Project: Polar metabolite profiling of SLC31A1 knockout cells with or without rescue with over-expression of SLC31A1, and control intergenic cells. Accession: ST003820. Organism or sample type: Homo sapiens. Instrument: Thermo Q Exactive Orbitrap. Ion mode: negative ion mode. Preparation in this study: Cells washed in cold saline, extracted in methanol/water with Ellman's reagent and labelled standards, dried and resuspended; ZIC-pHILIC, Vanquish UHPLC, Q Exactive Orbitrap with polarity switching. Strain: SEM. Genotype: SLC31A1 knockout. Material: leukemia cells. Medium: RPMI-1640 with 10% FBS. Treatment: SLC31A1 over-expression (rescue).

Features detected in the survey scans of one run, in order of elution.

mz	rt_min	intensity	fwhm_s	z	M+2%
224.039	2.12	3.7e6	6	-	-
197.996	2.12	3.7e6	8	-	-
269.260	2.12	3.6e6	6	1	-
268.029	2.12	2.2e6	5	-	-
393.982	2.12	1.8e6	7	-	-
413.064	2.12	1.8e6	6	1	-
136.040	2.12	1.7e6	8	-	-
431.228	2.12	1.4e6	5	1	-
359.256	2.12	1.3e6	7	-	-
199.993	2.12	1.2e6	8	-	-
182.038	2.12	1.1e6	8	-	-
349.227	2.12	1.1e6	7	-	-
159.103	2.12	1.0e6	9	-	-
366.063	2.12	9.2e5	6	-	-
300.158	2.12	9.1e5	6	-	-
199.098	2.12	8.6e5	9	-	-
187.098	2.12	8.3e5	9	-	-
356.255	2.12	7.4e5	6	-	-
180.046	2.12	7.4e5	6	-	-
289.166	2.12	6.7e5	6	-	-
245.139	2.12	6.5e5	6	-	-
322.073	2.12	6.5e5	6	-	-
260.050	2.12	6.4e5	7	-	-
263.991	2.12	6.3e5	6	-	-
225.113	2.12	5.9e5	9	-	-
262.018	2.12	5.7e5	4	-	-
304.040	2.12	5.6e5	6	-	-
613.492	2.12	5.6e5	5	-	-
489.026	2.12	5.3e5	5	-	-
115.051	2.12	4.7e5	11	-	-
517.990	2.12	4.7e5	5	-	-
268.065	2.12	4.5e5	5	-	-
289.932	2.12	4.1e5	5	-	-
385.308	2.12	4.0e5	5	-	-
559.298	2.12	3.9e5	5	-	-
279.127	2.12	3.7e5	6	-	-
387.251	2.12	3.6e5	3	-	-
293.151	2.12	3.3e5	5	-	-
312.055	2.14	3.8e6	6	1	-
357.276	2.14	1.9e6	16	1	-
511.188	2.14	1.8e6	6	1	-
687.493	2.14	6.4e5	6	1	-
329.197	2.14	6.0e5	5	-	-
503.234	2.14	4.6e5	8	-	-
130.041	2.14	3.3e6	5	-	-
109.041	2.14	3.0e6	10	-	-
210.186	2.14	2.8e6	8	-	-
132.066	2.14	2.6e6	16	-	-
228.161	2.14	2.4e6	5	-	-
157.087	2.14	2.3e6	8	-	-
315.142	2.14	2.1e6	6	-	-
308.086	2.14	2.0e6	5	-	-
573.424	2.14	1.9e6	4	1	-
241.085	2.14	1.7e6	2	-	-
187.134	2.14	1.7e6	8	-	-
215.111	2.14	1.7e6	6	-	-
301.214	2.14	1.7e6	4	-	-
179.035	2.14	1.6e6	8	-	-
213.023	2.14	1.5e6	8	-	-
145.087	2.14	1.3e6	6	-	-
286.073	2.14	1.3e6	5	-	-
467.313	2.14	1.2e6	5	-	-
328.225	2.14	1.2e6	6	-	-
315.182	2.14	1.1e6	5	-	-
387.175	2.14	1.1e6	7	-	-
557.429	2.14	1.1e6	3	-	-
281.161	2.14	1.1e6	5	-	-
347.169	2.14	1.1e6	7	-	-
185.083	2.14	1.0e6	11	-	-
255.100	2.14	9.4e5	6	-	-
175.098	2.14	8.9e5	6	-	-
91.030	2.14	8.9e5	6	-	-
183.103	2.14	8.5e5	9	-	-
585.461	2.14	8.3e5	5	1	-
267.100	2.14	8.0e5	5	-	-
385.094	2.14	7.6e5	5	-	-
419.202	2.14	7.6e5	7	-	-
295.898	2.14	7.6e5	8	-	-
215.093	2.14	7.5e5	8	-	-
199.084	2.14	7.3e5	6	-	-
471.246	2.14	7.2e5	4	-	-
231.110	2.14	6.6e5	6	-	-
303.193	2.14	6.5e5	7	-	-
273.146	2.14	6.5e5	5	-	-
341.246	2.14	6.4e5	8	-	-
340.261	2.14	6.4e5	6	-	-
329.245	2.14	6.3e5	10	-	-
257.140	2.14	6.2e5	6	-	-
427.219	2.14	6.0e5	5	-	-
417.214	2.14	5.9e5	3	-	-
621.459	2.14	5.5e5	5	-	-
122.991	2.14	5.3e5	9	-	-
561.969	2.14	5.1e5	13	-	-
237.134	2.14	5.0e5	7	-	-
241.108	2.14	4.8e5	5	-	-
299.198	2.14	4.8e5	5	-	-
515.272	2.14	4.4e5	5	-	-
601.325	2.14	4.3e5	6	-	-
331.224	2.16	1.5e6	7	-	-
431.241	2.16	1.1e6	5	-	-
611.404	2.16	8.8e5	6	1	-
246.034	2.16	5.2e5	10	-	-
515.192	2.16	4.9e5	7	-	-
545.393	2.16	4.7e5	5	-	-
687.218	2.16	3.5e5	6	-	-
571.445	2.17	4.1e6	5	1	8
241.145	2.17	2.4e6	6	-	-
261.134	2.17	2.0e6	6	-	-
237.125	2.17	1.8e6	10	-	-
173.118	2.17	1.6e6	17	-	-
321.195	2.17	1.4e6	5	1	42
371.256	2.17	1.3e6	8	-	-
857.671	2.17	1.2e6	5	-	-
309.102	2.17	1.1e6	7	-	-
537.240	2.17	9.7e5	6	-	-
526.167	2.17	8.5e5	5	1	-
189.113	2.17	8.4e5	6	-	-
529.398	2.17	8.2e5	4	-	-
565.271	2.17	7.7e5	7	-	-
227.213	2.17	7.6e5	5	-	-
383.193	2.17	7.2e5	4	-	-
483.156	2.17	6.8e5	5	-	-
347.035	2.17	5.8e5	4	-	-
312.230	2.17	5.8e5	5	-	-
577.992	2.17	5.4e5	4	-	-
593.427	2.17	5.1e5	6	-	-
539.185	2.17	4.9e5	13	1	-
301.166	2.17	4.8e5	7	-	-
335.232	2.17	4.6e5	10	-	-
334.051	2.17	4.5e5	7	-	-
232.019	2.17	4.4e5	4	-	-
631.430	2.17	4.4e5	5	-	-
311.654	2.17	4.3e5	6	-	-
271.117	2.17	4.3e5	6	-	-
345.239	2.17	4.1e5	5	-	-
531.301	2.17	4.0e5	7	-	-
597.393	2.17	4.0e5	3	-	-
529.998	2.17	3.7e5	8	-	-
283.117	2.17	3.7e5	6	-	-
287.151	2.17	3.6e5	6	-	-
399.287	2.17	3.4e5	5	-	-
273.171	2.17	3.3e5	5	-	-
271.192	2.17	3.3e5	5	-	-
319.141	2.17	3.3e5	3	-	-
683.455	2.17	3.2e5	5	-	-
509.208	2.19	3.4e6	7	1	-
571.159	2.19	1.7e6	5	1	-
559.159	2.19	1.6e6	6	1	-
403.209	2.19	7.4e5	4	-	-
487.126	2.19	4.3e5	8	-	-
348.214	2.19	3.2e5	6	-	-
170.028	2.20	3.1e6	14	-	-
142.049	2.20	1.7e6	17	-	-
186.038	2.20	1.5e6	19	-	-
307.201	2.20	1.3e6	10	1	-
439.249	2.20	1.3e6	10	-	-
285.235	2.20	9.3e5	3	-	-
643.191	2.20	7.0e5	8	1	-
793.543	2.20	5.3e5	35	-	-
374.246	2.20	4.2e5	13	-	-
339.167	2.20	4.0e5	5	-	-
355.149	2.20	3.7e5	6	-	-
369.201	2.22	3.6e5	8	-	-
646.987	2.22	7.7e5	12	1	-
383.057	2.22	7.5e5	5	-	-
399.052	2.22	5.8e5	6	-	-
417.063	2.22	5.2e5	5	-	-
121.041	2.22	4.9e5	5	-	-
82.041	2.22	4.2e5	8	-	-
440.079	2.22	4.2e5	3	-	-
422.068	2.22	4.0e5	5	-	-
393.023	2.22	3.9e5	4	-	-
426.064	2.22	3.5e5	3	-	-
264.060	2.22	3.5e5	8	-	-
317.091	2.25	2.7e6	27	1	-
123.902	2.25	7.2e5	46	-	-
489.200	2.25	5.3e5	11	-	-
501.199	2.25	4.6e5	12	1	-
743.543	2.25	4.3e5	40	-	-
536.045	2.25	4.1e5	10	1	-
129.056	2.28	3.9e6	13	-	-
135.056	2.28	1.7e6	32	-	-
185.028	2.28	8.7e5	14	-	-
377.012	2.28	7.1e5	10	-	-
178.983	2.28	6.4e5	8	-	-
822.580	2.28	6.3e5	48	-	-
764.564	2.28	5.1e5	35	-	-
870.586	2.28	4.0e5	37	-	-
202.108	2.28	4.0e5	14	-	-
768.553	2.28	3.8e5	19	-	-
337.991	2.28	3.3e5	18	-	-
609.424	2.30	8.1e5	18	1	-
207.012	2.30	4.2e6	16	1	-
182.009	2.30	1.8e6	118	-	-
182.046	2.30	1.1e6	21	-	-
362.994	2.30	8.8e5	69	-	-
573.232	2.30	5.3e5	10	1	-
123.010	2.30	3.9e5	10	-	-
135.045	2.30	3.6e5	11	-	-
154.022	2.30	3.5e5	10	-	-
